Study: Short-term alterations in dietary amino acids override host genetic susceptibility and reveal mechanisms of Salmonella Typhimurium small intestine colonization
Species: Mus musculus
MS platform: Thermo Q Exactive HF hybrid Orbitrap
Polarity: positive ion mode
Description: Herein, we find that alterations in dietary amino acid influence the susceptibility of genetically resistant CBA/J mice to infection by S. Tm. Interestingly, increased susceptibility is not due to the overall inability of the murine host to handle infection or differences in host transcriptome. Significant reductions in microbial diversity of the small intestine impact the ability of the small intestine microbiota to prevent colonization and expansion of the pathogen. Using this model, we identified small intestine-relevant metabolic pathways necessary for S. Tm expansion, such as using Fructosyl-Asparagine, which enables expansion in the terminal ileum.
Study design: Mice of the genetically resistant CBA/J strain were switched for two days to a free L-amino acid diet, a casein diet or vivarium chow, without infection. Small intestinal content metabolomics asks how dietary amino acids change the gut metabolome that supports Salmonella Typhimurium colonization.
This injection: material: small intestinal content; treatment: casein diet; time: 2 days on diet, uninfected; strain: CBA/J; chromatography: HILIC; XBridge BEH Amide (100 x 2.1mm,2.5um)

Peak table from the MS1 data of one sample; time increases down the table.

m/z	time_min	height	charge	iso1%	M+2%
639.3060	10.67	4.8e5	1	32	-
479.2901	10.68	2.5e6	2	47	-
218.1864	10.68	6.0e5	1	12	-
319.6844	10.68	5.2e5	2	30	-
309.1763	10.68	1.2e6	-	-	-
364.2027	10.68	8.8e5	-	-	-
509.2833	10.69	5.9e5	-	-	-
77.2905	10.69	1.1e6	-	-	-
584.8015	10.69	7.5e5	2	58	-
918.3985	10.69	7.2e5	2	84	-
309.1571	10.70	1.2e6	-	-	-
156.5927	10.70	1.0e6	-	-	-
294.1390	10.70	5.0e5	-	-	-
477.7651	10.70	7.8e5	1	14	-
422.2245	10.70	4.9e5	-	-	-
409.2306	10.70	4.9e5	1	25	-
516.3255	10.72	8.9e5	1	23	-
564.7882	10.72	8.6e5	2	54	-
175.1191	10.72	7.8e5	-	-	-
658.3124	10.72	5.0e5	2	57	-
214.6401	10.74	7.2e5	2	19	-
258.6664	10.74	6.7e5	2	28	-
309.1775	10.74	5.1e5	-	-	-
156.5927	10.74	3.1e6	2	15	-
762.8244	10.74	6.3e5	2	80	-
410.2133	10.75	1.6e6	1	20	-
74.0964	10.76	3.2e6	-	-	-
534.2519	10.77	6.7e5	1	27	-
74.0964	10.79	3.1e6	-	-	-
259.1583	10.79	2.0e6	-	-	-
517.3094	10.81	8.1e5	1	23	-
259.6601	10.82	5.1e5	-	-	-
465.2744	10.82	1.4e6	1	13	-
156.0769	10.82	8.4e5	-	-	-
364.1726	10.82	6.7e5	-	-	-
400.2667	10.83	1.6e6	1	19	-
597.2809	10.83	7.0e5	1	24	-
1008.3610	10.83	6.2e5	1	49	21
146.1652	10.83	2.0e6	-	-	-
667.2290	10.83	1.8e6	1	29	-
175.1191	10.83	1.1e6	1	8	-
741.3033	10.83	8.1e5	2	64	-
200.6371	10.83	7.4e5	-	-	-
689.2109	10.84	1.6e6	-	-	-
465.7761	10.84	6.1e5	1	9	-
596.2774	10.85	2.9e6	-	-	-
394.1833	10.85	1.2e6	1	17	-
74.0964	10.86	3.2e6	-	-	-
146.1652	10.86	2.7e6	-	-	-
142.5896	10.88	5.3e5	-	-	-
146.1652	10.89	3.0e6	-	-	-
582.3106	10.90	4.9e5	1	24	-
370.0736	10.93	1.0e6	-	-	-
146.1652	10.94	2.8e6	-	-	-
186.6340	10.94	5.9e5	2	21	-
355.2087	10.94	1.8e6	1	17	-
366.1870	10.94	6.3e5	-	-	-
125.9863	10.94	5.8e5	-	-	-
776.8216	10.95	1.9e6	2	72	-
414.7140	10.95	1.4e6	2	40	-
513.7643	10.95	5.7e5	2	64	-
222.1525	10.95	5.5e5	2	25	-
146.1652	10.96	2.5e6	-	-	-
429.2820	10.96	1.3e6	1	21	3
438.2269	10.96	1.3e6	-	-	-
439.2116	10.96	1.3e6	-	-	-
443.2975	10.97	1.3e6	-	-	-
880.3902	10.97	4.6e5	2	69	-
423.2085	10.97	2.9e6	-	-	-
237.1578	10.99	9.0e5	2	25	-
146.1653	10.99	2.4e6	-	-	-
156.0769	10.99	7.0e5	-	-	-
162.0762	10.99	5.3e5	-	-	-
424.2118	10.99	5.2e5	-	-	-
166.1138	11.01	7.4e5	2	16	-
473.3082	11.01	1.6e6	-	-	-
74.0964	11.02	3.1e6	-	-	-
118.0862	11.02	9.2e5	-	-	-
396.1977	11.06	4.8e5	1	19	-
524.2564	11.06	2.0e6	1	23	-
74.0964	11.07	2.9e6	-	-	-
385.2194	11.08	1.0e6	1	21	-
346.2449	11.09	1.1e6	1	16	-
412.2303	11.11	1.0e6	1	18	-
568.2713	11.11	6.6e5	1	25	-
74.0964	11.12	3.0e6	-	-	-
152.1107	11.13	1.0e6	-	-	-
310.1923	11.14	2.8e6	2	29	-
727.2878	11.14	1.6e6	2	68	-
619.3774	11.14	6.1e5	1	29	6
341.1933	11.17	1.3e6	-	-	-
413.2137	11.17	1.2e6	1	19	-
404.2504	11.19	1.1e6	1	19	3
324.5213	11.19	5.4e5	-	-	-
74.0964	11.20	2.9e6	-	-	-
125.9863	11.21	1.9e6	-	-	-
84.9602	11.21	7.2e5	-	-	-
392.6884	11.21	6.1e5	-	-	-
175.1191	11.21	6.3e5	-	-	-
162.0762	11.21	5.3e5	-	-	-
146.1653	11.22	1.2e6	-	-	-
74.0964	11.23	3.1e6	-	-	-
118.0862	11.23	9.3e5	-	-	-
125.9863	11.24	3.6e6	-	-	-
628.2674	11.24	2.2e6	1	26	6
827.8474	11.25	1.1e6	-	-	-
828.3488	11.25	5.5e5	1	11	-
167.0130	11.25	2.3e6	-	-	-
827.3459	11.26	1.6e6	-	-	-
84.9602	11.26	2.4e6	-	-	-
167.0129	11.28	2.9e6	1	5	-
243.6555	11.28	1.1e6	-	-	-
486.3036	11.28	1.1e6	1	20	3
74.0964	11.29	2.9e6	-	-	-
143.9969	11.29	9.3e5	1	4	-
167.0129	11.30	2.9e6	-	-	-
74.0964	11.30	3.0e6	-	-	-
84.9602	11.30	2.8e6	-	-	-
360.2353	11.31	6.2e5	1	17	-
398.2147	11.31	5.6e5	-	-	-
74.0964	11.32	3.0e6	-	-	-
84.9602	11.32	2.6e6	-	-	-
84.9602	11.34	2.5e6	-	-	-
332.2292	11.36	1.8e6	1	16	-
74.0964	11.38	3.1e6	-	-	-
84.9602	11.39	2.0e6	-	-	-
509.1655	11.39	1.1e6	-	-	-
74.0964	11.40	3.0e6	-	-	-
118.0862	11.42	9.2e5	-	-	-
433.2664	11.42	1.3e6	2	44	-
777.8114	11.43	1.2e6	2	69	-
125.9864	11.43	3.2e6	-	-	-
74.0964	11.44	3.1e6	-	-	-
167.0129	11.45	1.4e6	-	-	-
426.2585	11.45	2.3e6	2	38	-
840.3353	11.46	5.0e5	2	75	-
125.9863	11.46	3.1e6	-	-	-
167.0129	11.46	1.3e6	-	-	-
118.0862	11.47	8.8e5	-	-	-
74.0964	11.48	2.9e6	-	-	-
74.0964	11.52	2.6e6	-	-	-
125.9863	11.52	2.1e6	-	-	-
118.0862	11.55	8.5e5	-	-	-
419.2611	11.56	1.8e6	1	18	2
74.0964	11.56	2.8e6	-	-	-
125.9863	11.56	2.0e6	-	-	-
741.8010	11.57	1.6e6	2	68	-
947.8804	11.57	1.0e6	2	84	-
74.0964	11.59	2.9e6	-	-	-
419.2510	11.59	1.4e6	2	39	-
118.0862	11.59	9.4e5	-	-	-
600.2611	11.59	6.1e5	1	27	7
175.1191	11.59	5.9e5	-	-	-
601.2940	11.59	5.0e5	1	30	-
162.0762	11.60	5.6e5	-	-	-
74.0964	11.62	2.6e6	-	-	-
912.3620	11.62	6.7e5	2	85	-
74.0964	11.64	2.6e6	-	-	-
585.2615	11.65	6.5e5	-	-	-
74.0964	11.66	2.8e6	-	-	-
118.0862	11.66	8.9e5	-	-	-
74.0964	11.68	2.8e6	-	-	-
686.3090	11.68	5.4e5	-	-	-
74.0964	11.72	2.7e6	-	-	-
74.0964	11.74	2.8e6	-	-	-
446.2246	11.74	2.6e6	1	19	3
167.0130	11.75	4.9e5	-	-	-
162.0762	11.75	4.9e5	-	-	-
74.0964	11.77	2.5e6	-	-	-
125.9863	11.80	9.4e5	-	-	-
74.0964	11.81	2.6e6	-	-	-
118.0862	11.81	8.5e5	-	-	-
162.0762	11.81	4.9e5	-	-	-
125.9863	11.82	8.8e5	-	-	-
74.0964	11.84	2.5e6	-	-	-
162.0762	11.84	4.8e5	-	-	-
118.0862	11.85	8.3e5	-	-	-
74.0964	11.88	2.8e6	-	-	-
175.1191	11.88	4.9e5	-	-	-
74.0964	11.89	2.7e6	-	-	-
118.0862	11.89	8.8e5	-	-	-
125.9863	11.89	8.5e5	-	-	-
162.0762	11.89	5.1e5	-	-	-
74.0964	11.91	2.7e6	-	-	-
118.0862	11.91	8.7e5	-	-	-
125.9863	11.91	7.7e5	-	-	-
74.0964	11.93	2.6e6	-	-	-
74.0964	11.95	2.7e6	-	-	-
74.0964	11.95	2.7e6	-	-	-
118.0862	11.95	8.6e5	-	-	-
162.0762	11.97	4.8e5	-	-	-
74.0964	11.97	2.6e6	-	-	-
118.0862	12.00	8.6e5	-	-	-
74.0964	12.00	2.5e6	-	-	-
741.2910	12.01	6.5e5	2	63	-
162.0762	12.02	4.9e5	-	-	-
74.0964	12.02	2.6e6	-	-	-
118.0862	12.06	8.3e5	-	-	-
125.9863	12.06	6.2e5	-	-	-
74.0964	12.07	2.6e6	-	-	-
